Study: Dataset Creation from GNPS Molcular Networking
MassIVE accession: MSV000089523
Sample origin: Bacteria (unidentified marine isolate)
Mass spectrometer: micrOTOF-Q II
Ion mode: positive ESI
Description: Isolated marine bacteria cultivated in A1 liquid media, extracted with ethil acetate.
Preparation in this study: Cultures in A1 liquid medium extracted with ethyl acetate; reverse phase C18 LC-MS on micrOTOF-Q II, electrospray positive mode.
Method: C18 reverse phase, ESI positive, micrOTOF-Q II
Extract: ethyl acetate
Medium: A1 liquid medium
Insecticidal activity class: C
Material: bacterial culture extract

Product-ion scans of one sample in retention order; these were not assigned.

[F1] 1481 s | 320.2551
mz,intensity
105.074,5
109.071,5
115.094,4
128.065,4
130.061,4
146.053,4
151.097,6
282.173,6
283.217,3
303.185,6
305.251,4
318.146,5
318.322,7
320.259,100

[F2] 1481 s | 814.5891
mz,intensity
336.239,87
353.246,69
354.251,74
355.261,41
356.267,64
372.265,35
521.310,36
552.499,40
744.537,61
761.529,54
762.528,100
779.543,42
780.540,37
798.563,98

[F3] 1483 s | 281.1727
mz,intensity
96.082,71
98.998,97
108.083,54
114.088,71
114.961,100
118.118,60
254.156,17
264.288,25
267.930,21
279.096,71

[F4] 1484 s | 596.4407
mz,intensity
115.078,16
339.115,7
343.184,15
361.209,17
383.323,13
485.292,8
492.177,8
561.328,8
571.441,21
576.261,7
581.416,79
582.415,16
594.395,16
596.432,100

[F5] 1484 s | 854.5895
mz,intensity
291.228,48
292.230,33
353.195,20
398.253,17
425.238,21
455.144,21
485.299,18
490.207,21
507.351,19
683.462,19
837.546,31
838.548,60
839.559,66
854.578,100

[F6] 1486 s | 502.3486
mz,intensity
91.045,15
103.057,11
105.073,10
117.083,11
121.067,24
133.081,32
283.184,13
291.231,100
292.241,18
309.202,16
327.205,14
335.261,16
459.273,11
483.343,14

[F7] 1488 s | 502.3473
mz,intensity
105.067,9
112.078,5
119.086,5
121.064,19
133.085,11
283.177,4
291.230,25
292.234,4
335.252,6
412.319,100
413.322,18
430.328,9
486.393,77
487.399,10

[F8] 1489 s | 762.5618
mz,intensity
287.262,2
397.230,2
423.320,2
515.328,2
529.326,2
573.394,1
591.365,2
745.526,20
746.535,13
747.525,3
749.506,4
750.523,2
760.526,5
762.556,100

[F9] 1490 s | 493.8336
mz,intensity
91.051,77
103.055,64
121.064,75
308.282,64
331.066,66
339.254,69
341.315,96
359.290,68
370.210,64
440.367,86
443.333,79
447.321,65
458.328,100
491.369,69

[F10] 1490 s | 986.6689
mz,intensity
121.060,4
133.098,5
135.117,4
247.207,5
291.234,12
484.122,4
526.390,8
530.320,6
587.367,4
599.244,5
969.661,10
970.635,8
980.093,5
986.666,100

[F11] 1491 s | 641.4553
mz,intensity
268.118,2
282.136,2
295.141,1
365.225,1
402.178,3
403.174,1
416.187,1
429.204,1
507.392,19
508.396,7
509.396,2
569.344,1
639.410,2
641.450,100

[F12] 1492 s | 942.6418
mz,intensity
133.093,28
291.231,61
293.233,36
398.158,26
423.259,26
454.222,26
504.408,33
515.321,30
526.398,78
527.383,37
693.179,27
725.842,25
926.630,39
927.620,100

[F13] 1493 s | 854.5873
mz,intensity
99.041,14
110.072,16
261.216,14
299.184,14
336.256,18
353.232,13
362.652,13
437.279,19
515.304,16
705.387,20
838.559,85
838.820,13
839.552,52
854.587,100

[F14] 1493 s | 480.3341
mz,intensity
91.053,13
104.062,11
105.068,15
107.082,9
121.061,39
133.083,25
291.229,100
292.230,25
309.189,11
317.247,15
328.199,8
335.263,8
353.209,8
459.289,9

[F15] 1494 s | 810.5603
mz,intensity
93.063,3
121.088,4
133.080,4
291.237,10
292.244,4
301.136,5
335.255,4
336.242,6
353.251,4
472.241,4
793.532,18
794.520,22
795.537,9
810.556,100

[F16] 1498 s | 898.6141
mz,intensity
135.113,25
270.214,26
291.222,44
292.245,52
309.194,32
390.162,29
439.208,30
440.903,30
456.268,28
470.009,25
622.266,26
815.500,28
882.584,89
883.580,100

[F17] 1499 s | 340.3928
mz,intensity
301.140,17
302.137,1
340.393,100

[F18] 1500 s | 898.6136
mz,intensity
119.044,14
136.080,13
291.221,27
292.226,37
321.154,14
343.136,28
373.217,16
616.302,14
622.295,14
739.537,20
764.401,13
882.585,24
883.587,100
884.611,21

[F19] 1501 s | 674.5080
mz,intensity
133.088,4
270.027,2
283.168,2
287.257,9
353.218,3
371.230,3
503.292,3
613.455,4
657.475,51
658.479,23
659.481,3
660.492,2
661.453,16
674.501,100

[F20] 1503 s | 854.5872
mz,intensity
133.085,15
147.078,7
290.266,7
291.228,27
292.230,10
309.192,8
423.319,7
499.332,8
706.487,6
837.550,21
838.555,93
839.555,29
840.545,7
854.582,100

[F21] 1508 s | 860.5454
mz,intensity
97.057,14
133.085,14
301.134,28
315.103,11
343.127,13
410.212,11
413.152,11
475.303,13
537.492,23
653.657,12
727.452,49
729.262,14
792.125,12
860.547,100

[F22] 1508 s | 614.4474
mz,intensity
133.094,22
301.144,33
335.244,32
359.274,24
385.276,18
403.290,17
457.329,24
585.548,20
597.419,100
598.405,38
601.441,20
611.370,34
612.446,40
614.449,96

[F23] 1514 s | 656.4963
mz,intensity
115.084,19
117.089,25
291.223,25
301.136,24
331.251,18
465.219,44
483.334,21
500.241,19
540.308,100
541.307,37
639.460,69
640.448,40
653.389,21
654.380,35

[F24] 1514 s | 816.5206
mz,intensity
122.057,3
331.273,3
337.233,3
375.192,5
394.355,3
443.234,6
461.260,5
473.157,3
480.234,4
518.317,14
519.313,13
683.445,7
706.792,3
816.516,100

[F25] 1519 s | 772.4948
mz,intensity
101.059,6
301.134,2
319.224,1
333.233,1
391.268,1
419.220,1
425.301,1
523.265,1
685.375,2
686.371,4
740.446,1
754.583,1
757.510,2
772.487,100

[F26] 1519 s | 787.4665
mz,intensity
118.075,1
193.205,2
263.103,1
273.037,1
299.714,1
325.228,2
357.105,1
488.856,1
518.328,1
540.331,2
617.548,2
676.304,2
701.348,2
787.457,100

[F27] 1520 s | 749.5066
mz,intensity
101.054,20
131.069,28
133.086,23
291.235,100
292.228,22
335.256,90
379.278,21
393.287,20
397.268,22
455.307,24
623.377,31
735.355,21
746.524,43
747.439,39

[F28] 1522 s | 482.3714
mz,intensity
107.964,35
227.200,69
279.165,37
291.224,64
301.142,77
324.130,46
345.243,46
359.116,33
360.268,37
411.318,43
449.318,38
464.340,33
465.348,59
480.514,100

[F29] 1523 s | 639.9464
mz,intensity
133.080,28
287.146,22
301.278,24
309.187,32
327.212,23
343.135,23
371.243,24
389.303,24
397.237,22
589.364,23
620.437,41
630.919,27
637.460,100
638.341,38

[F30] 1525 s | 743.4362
mz,intensity
99.084,1
343.137,1
396.188,1
397.290,2
411.353,1
415.278,1
423.309,2
427.297,1
450.330,1
552.501,1
727.482,1
740.498,2
741.452,7
743.433,100
